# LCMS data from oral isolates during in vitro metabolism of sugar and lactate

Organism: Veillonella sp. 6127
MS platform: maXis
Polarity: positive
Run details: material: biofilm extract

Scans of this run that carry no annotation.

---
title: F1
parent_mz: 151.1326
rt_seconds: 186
mz_values: [107.958, 111.011, 111.057, 116.934, 116.968, 118.066, 120.042, 120.081, 121.024, 122.101, 128.021, 132.004, 134.053, 134.096, 135.104, 136.107, 148.116, 151.130]
intensity_values: [6.0, 6.8, 7.5, 7.2, 6.2, 6.6, 6.0, 16.6, 5.8, 5.9, 6.7, 11.4, 8.2, 38.3, 100.0, 6.8, 10.7, 35.2]

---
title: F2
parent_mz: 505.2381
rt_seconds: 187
mz_values: [249.093, 267.101, 268.108, 285.110, 286.114, 295.097, 295.795, 296.100, 297.132, 303.119, 313.106, 314.110, 321.130, 331.116, 332.124, 400.160, 477.237, 505.233]
intensity_values: [16.6, 18.6, 7.7, 21.6, 7.3, 42.2, 5.1, 9.1, 5.9, 25.1, 100.0, 21.4, 4.9, 55.5, 8.7, 4.6, 6.3, 21.9]

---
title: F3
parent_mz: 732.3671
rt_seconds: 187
mz_values: [267.079, 285.090, 311.066, 312.086, 313.079, 313.103, 329.080, 330.093, 331.096, 348.108, 349.110, 493.211, 494.208, 521.205, 522.215, 523.222, 540.233, 541.233]
intensity_values: [18.2, 12.9, 31.4, 60.4, 11.8, 13.7, 40.3, 52.9, 14.9, 35.6, 13.3, 26.1, 10.8, 100.0, 64.7, 24.6, 50.1, 19.7]

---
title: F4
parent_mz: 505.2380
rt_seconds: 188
mz_values: [249.087, 250.094, 267.102, 268.097, 285.112, 286.113, 295.097, 296.098, 304.120, 313.106, 314.110, 315.107, 315.112, 331.117, 332.119, 333.149, 489.259, 505.232]
intensity_values: [11.8, 8.9, 30.2, 15.6, 41.2, 8.5, 54.3, 22.2, 12.9, 100.0, 12.5, 9.4, 9.7, 66.6, 11.9, 9.4, 9.9, 26.4]

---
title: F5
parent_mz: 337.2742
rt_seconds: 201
mz_values: [211.146, 249.088, 250.089, 251.120, 267.102, 268.107, 285.113, 295.096, 296.101, 297.130, 303.126, 304.121, 313.105, 314.109, 315.142, 331.116, 332.120, 337.269]
intensity_values: [11.9, 36.4, 10.7, 14.0, 24.0, 11.9, 32.1, 40.3, 14.1, 10.7, 19.3, 11.0, 100.0, 16.3, 16.7, 98.4, 21.7, 26.1]

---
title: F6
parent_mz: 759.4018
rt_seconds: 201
mz_values: [249.089, 267.100, 285.112, 286.110, 293.117, 303.121, 311.126, 321.106, 329.135, 339.120, 357.132, 358.135, 375.141, 549.259, 550.263, 567.267, 568.268, 591.277]
intensity_values: [49.5, 39.7, 49.5, 19.4, 19.6, 56.4, 15.3, 9.9, 17.2, 20.3, 49.2, 15.9, 20.9, 100.0, 34.8, 67.1, 26.5, 10.3]

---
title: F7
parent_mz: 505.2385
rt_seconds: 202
mz_values: [211.143, 223.075, 249.091, 250.091, 267.101, 268.100, 285.113, 295.094, 296.099, 303.123, 304.124, 313.107, 314.110, 331.116, 332.119, 336.129, 477.232, 495.246]
intensity_values: [12.4, 7.7, 28.4, 7.3, 38.8, 6.9, 55.2, 88.9, 14.2, 34.5, 15.8, 100.0, 23.5, 96.0, 13.8, 8.6, 8.9, 10.8]

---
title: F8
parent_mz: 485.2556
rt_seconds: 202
mz_values: [98.099, 162.030, 180.044, 193.132, 211.139, 232.112, 247.121, 249.092, 265.129, 276.136, 291.132, 293.124, 352.156, 372.175, 383.225, 465.243, 483.255, 485.251]
intensity_values: [11.1, 16.9, 10.7, 17.7, 13.1, 16.1, 16.1, 11.4, 13.1, 12.0, 12.8, 12.9, 14.0, 23.7, 12.3, 23.9, 47.5, 100.0]

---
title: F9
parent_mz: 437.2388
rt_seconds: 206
mz_values: [194.952, 202.994, 207.104, 211.934, 211.969, 259.128, 269.037, 294.923, 305.123, 310.058, 319.987, 344.121, 358.900, 358.975, 417.186, 420.228, 427.027, 437.236]
intensity_values: [9.5, 8.7, 8.3, 7.9, 9.5, 6.9, 7.5, 7.1, 8.2, 6.9, 9.2, 6.8, 7.2, 8.8, 6.8, 9.9, 8.3, 100.0]

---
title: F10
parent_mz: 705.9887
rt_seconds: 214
mz_values: [355.319, 367.948, 372.958, 405.869, 414.414, 422.945, 425.466, 447.918, 464.941, 491.010, 564.888, 591.111, 622.012, 644.010, 645.011, 646.000, 657.981, 705.979]
intensity_values: [10.9, 9.4, 10.3, 9.6, 14.4, 10.3, 12.1, 13.1, 11.3, 9.4, 9.4, 10.9, 19.9, 100.0, 10.5, 9.4, 9.9, 15.0]

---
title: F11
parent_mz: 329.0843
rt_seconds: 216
mz_values: [132.995, 136.008, 154.015, 169.015, 187.012, 188.023, 213.075, 225.199, 245.126, 272.235, 283.072, 285.071, 292.086, 301.086, 302.086, 307.212, 319.096, 327.111]
intensity_values: [9.0, 15.7, 10.7, 8.3, 8.6, 8.6, 7.4, 8.2, 13.5, 8.2, 36.8, 8.2, 14.3, 100.0, 16.2, 8.2, 58.4, 16.6]

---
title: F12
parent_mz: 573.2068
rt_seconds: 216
mz_values: [120.082, 154.015, 232.085, 233.038, 283.076, 284.079, 292.954, 301.082, 319.098, 320.108, 329.079, 330.085, 331.082, 331.194, 343.118, 346.077, 347.094, 528.201]
intensity_values: [13.4, 12.6, 13.8, 14.8, 61.1, 28.7, 13.6, 100.0, 53.1, 30.2, 99.6, 30.5, 15.0, 14.0, 13.6, 15.8, 50.3, 19.0]

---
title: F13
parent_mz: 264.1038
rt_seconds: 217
mz_values: [100.992, 128.991, 131.006, 132.048, 133.048, 137.933, 138.055, 141.010, 144.084, 177.028, 182.901, 199.120, 203.020, 216.965, 223.069, 223.123, 262.089, 264.106]
intensity_values: [19.5, 24.9, 38.6, 70.8, 22.4, 22.0, 30.7, 22.0, 30.3, 19.9, 22.4, 20.2, 22.7, 20.2, 31.1, 19.5, 26.7, 100.0]

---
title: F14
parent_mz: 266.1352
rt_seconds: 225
mz_values: [115.052, 132.049, 137.018, 142.047, 144.041, 149.016, 166.001, 188.915, 199.064, 212.050, 223.185, 232.133, 240.059, 247.166, 248.105, 249.104, 256.109, 264.101]
intensity_values: [52.7, 96.8, 48.8, 53.6, 53.6, 42.5, 47.2, 48.8, 60.6, 47.2, 54.3, 43.3, 47.2, 44.9, 71.6, 43.3, 43.3, 100.0]

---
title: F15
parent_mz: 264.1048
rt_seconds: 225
mz_values: [120.079, 131.044, 134.032, 136.007, 138.058, 154.017, 154.076, 160.049, 161.054, 163.049, 169.058, 190.056, 199.118, 208.073, 227.070, 229.063, 245.125, 264.102]
intensity_values: [4.5, 3.5, 3.3, 6.6, 4.1, 3.3, 8.9, 5.3, 3.3, 3.0, 3.0, 2.9, 3.6, 3.2, 4.3, 3.0, 8.0, 100.0]

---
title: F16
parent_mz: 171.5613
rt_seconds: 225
mz_values: [96.990, 109.078, 120.045, 128.066, 132.003, 133.013, 138.055, 142.044, 143.040, 149.069, 151.047, 152.048, 160.052, 161.053, 162.051, 168.038, 169.015, 169.059]
intensity_values: [8.6, 10.4, 9.9, 9.8, 14.8, 8.3, 14.6, 22.5, 9.8, 8.8, 15.4, 10.6, 100.0, 14.6, 9.0, 8.4, 8.0, 38.9]

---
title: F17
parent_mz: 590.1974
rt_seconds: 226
mz_values: [283.075, 299.045, 300.049, 301.083, 302.085, 315.065, 317.059, 331.118, 345.052, 345.105, 346.067, 347.060, 347.105, 364.083, 466.771, 543.171, 544.177, 590.198]
intensity_values: [27.9, 73.1, 26.0, 24.6, 21.2, 15.1, 64.1, 13.7, 100.0, 32.1, 52.1, 34.4, 18.2, 23.4, 13.7, 19.0, 21.4, 19.4]

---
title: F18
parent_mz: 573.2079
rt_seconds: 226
mz_values: [136.005, 283.075, 284.077, 285.101, 287.081, 301.085, 302.084, 319.096, 320.099, 329.080, 330.081, 340.094, 347.091, 348.093, 349.092, 452.550, 527.191, 528.195]
intensity_values: [5.2, 52.8, 8.7, 4.1, 3.4, 76.7, 10.1, 61.8, 12.8, 100.0, 17.0, 3.3, 50.5, 17.3, 3.9, 6.5, 21.5, 8.5]

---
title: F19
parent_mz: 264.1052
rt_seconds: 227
mz_values: [120.082, 129.051, 136.004, 154.040, 159.010, 160.053, 169.057, 190.055, 199.063, 201.139, 209.023, 213.056, 227.119, 228.080, 245.126, 246.131, 256.064, 264.102]
intensity_values: [4.0, 2.5, 3.6, 3.2, 2.7, 5.6, 5.7, 2.6, 6.5, 5.2, 2.2, 3.3, 2.4, 3.4, 7.4, 3.7, 2.0, 100.0]

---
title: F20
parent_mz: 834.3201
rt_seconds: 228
mz_values: [283.080, 299.044, 301.086, 302.087, 317.057, 319.094, 329.054, 345.053, 346.068, 347.074, 364.080, 365.083, 543.166, 544.171, 545.169, 589.170, 590.193, 591.194]
intensity_values: [20.3, 34.9, 35.1, 9.6, 35.8, 11.2, 13.4, 49.9, 52.4, 23.2, 100.0, 13.6, 23.8, 12.3, 10.0, 18.5, 66.5, 38.1]

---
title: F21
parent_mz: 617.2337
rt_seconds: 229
mz_values: [155.079, 245.997, 283.073, 288.992, 297.022, 301.085, 302.089, 319.087, 351.965, 353.966, 363.036, 373.111, 391.113, 415.972, 436.031, 453.045, 540.013, 558.018]
intensity_values: [37.4, 36.8, 58.5, 42.1, 38.6, 42.7, 38.0, 51.5, 39.8, 40.4, 38.0, 46.2, 57.3, 63.1, 52.6, 43.8, 100.0, 98.2]

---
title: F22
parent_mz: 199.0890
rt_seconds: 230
mz_values: [98.958, 111.969, 128.951, 128.984, 130.065, 140.958, 145.082, 146.055, 146.098, 156.067, 166.086, 171.055, 173.046, 174.093, 179.987, 183.175, 197.126, 199.086]
intensity_values: [8.7, 10.9, 13.4, 8.4, 15.5, 8.4, 14.5, 8.4, 8.5, 8.2, 9.8, 8.2, 11.9, 11.6, 9.9, 8.4, 18.2, 100.0]

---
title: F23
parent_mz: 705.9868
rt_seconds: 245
mz_values: [350.087, 355.976, 370.396, 394.472, 399.961, 434.089, 450.985, 507.964, 510.475, 511.509, 557.580, 574.025, 581.190, 605.956, 606.363, 644.009, 645.026, 646.029]
intensity_values: [12.8, 12.4, 14.3, 12.6, 9.3, 12.4, 12.2, 11.4, 9.7, 14.5, 10.9, 13.0, 13.6, 11.4, 10.9, 100.0, 24.2, 9.7]

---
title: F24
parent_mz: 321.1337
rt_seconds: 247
mz_values: [101.948, 140.915, 143.028, 171.065, 186.922, 188.993, 193.053, 208.964, 225.077, 226.135, 226.947, 229.840, 233.092, 239.883, 246.991, 288.093, 296.960, 301.107]
intensity_values: [65.8, 61.9, 80.3, 63.2, 78.9, 67.1, 69.8, 93.5, 100.0, 63.2, 69.8, 73.7, 85.5, 84.2, 92.1, 69.8, 73.7, 98.7]

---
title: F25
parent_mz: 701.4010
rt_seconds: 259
mz_values: [283.146, 365.133, 399.822, 415.882, 481.443, 504.923, 505.290, 517.921, 553.902, 564.113, 577.856, 577.914, 602.014, 610.098, 626.004, 644.005, 645.015, 701.392]
intensity_values: [10.0, 9.6, 13.0, 9.6, 11.5, 11.5, 10.9, 13.2, 12.5, 11.3, 10.7, 13.6, 14.2, 13.0, 11.1, 100.0, 11.9, 14.9]

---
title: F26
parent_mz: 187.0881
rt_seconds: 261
mz_values: [97.971, 105.071, 120.042, 132.083, 134.097, 145.058, 146.009, 146.057, 152.053, 158.975, 159.065, 159.098, 161.054, 163.058, 163.939, 164.071, 169.078, 187.086]
intensity_values: [9.2, 12.3, 11.1, 10.8, 9.4, 12.9, 9.4, 10.2, 11.5, 10.0, 9.6, 11.1, 8.9, 20.7, 19.6, 9.4, 17.4, 100.0]

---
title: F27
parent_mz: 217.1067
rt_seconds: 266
mz_values: [106.089, 109.069, 118.067, 121.075, 144.084, 145.061, 146.067, 146.997, 149.011, 157.098, 159.027, 174.997, 176.020, 187.113, 193.002, 199.092, 215.118, 217.104]
intensity_values: [27.9, 23.6, 26.6, 29.2, 40.3, 21.5, 26.6, 27.9, 28.3, 26.2, 21.0, 21.0, 25.3, 25.3, 21.0, 34.3, 100.0, 92.3]

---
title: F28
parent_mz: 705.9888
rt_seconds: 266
mz_values: [124.999, 212.932, 257.992, 301.045, 427.925, 438.054, 456.926, 475.983, 498.464, 525.909, 559.886, 582.007, 583.035, 586.847, 593.184, 622.022, 644.006, 704.169]
intensity_values: [17.3, 18.5, 20.9, 13.3, 19.7, 23.3, 14.6, 20.0, 20.3, 20.6, 23.0, 14.6, 15.8, 14.2, 15.8, 17.9, 100.0, 16.4]

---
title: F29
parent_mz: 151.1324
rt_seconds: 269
mz_values: [90.977, 94.067, 103.054, 109.090, 116.966, 118.064, 120.082, 121.084, 132.001, 134.096, 135.104, 136.107, 148.112, 149.123, 151.130]
intensity_values: [5.2, 4.6, 5.4, 6.1, 4.4, 6.7, 9.0, 7.2, 5.0, 42.5, 100.0, 25.4, 6.1, 3.7, 22.8]

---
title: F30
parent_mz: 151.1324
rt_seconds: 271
mz_values: [93.052, 115.053, 117.115, 118.006, 118.066, 120.081, 121.082, 122.059, 122.099, 123.099, 132.005, 132.078, 134.057, 134.096, 135.104, 136.108, 149.123, 151.130]
intensity_values: [4.6, 5.3, 4.8, 4.1, 3.9, 7.7, 4.1, 4.3, 4.4, 3.5, 7.9, 3.7, 3.7, 29.9, 100.0, 18.4, 4.6, 11.0]
